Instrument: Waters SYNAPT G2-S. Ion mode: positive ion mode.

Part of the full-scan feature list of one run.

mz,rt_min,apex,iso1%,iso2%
245.117,11.65,1.4e2,-,-
781.140,11.65,1.0e2,-,-
105.033,11.72,1.8e2,-,-
123.045,11.72,1.3e2,-,-
498.901,11.72,9.0e1,-,-
226.150,11.77,3.8e2,-,-
349.036,11.77,1.2e2,-,-
478.838,11.77,1.1e2,-,-
151.074,11.78,2.6e2,-,-
103.075,11.78,2.1e2,-,-
220.147,11.78,1.2e2,-,-
135.002,11.78,1.1e2,-,-
446.887,11.80,3.5e2,-,-
216.922,11.80,2.8e2,-,-
362.930,11.80,2.1e2,-,-
718.840,11.80,1.9e2,-,-
257.134,11.80,1.5e2,-,-
234.891,11.80,1.4e2,-,-
133.051,11.80,1.4e2,-,-
237.187,11.80,1.1e2,-,-
152.082,11.87,3.8e2,-,-
138.066,11.87,3.0e2,-,-
118.086,11.87,2.2e2,-,-
381.107,11.87,2.0e2,-,-
123.075,11.87,1.9e2,-,-
832.684,11.87,1.3e2,-,-
436.856,11.91,2.6e2,-,-
132.062,11.91,2.5e2,-,-
650.848,11.91,1.6e2,-,-
137.107,11.91,1.5e2,-,-
354.289,11.91,1.3e2,-,-
136.074,11.91,1.2e2,-,-
122.097,11.96,2.5e2,-,-
144.992,11.96,1.7e2,-,-
138.102,11.96,1.4e2,-,-
163.096,12.00,2.2e2,-,-
115.087,12.00,2.0e2,-,-
245.102,12.00,2.0e2,-,-
310.912,12.00,1.9e2,-,-
148.074,12.00,1.5e2,-,-
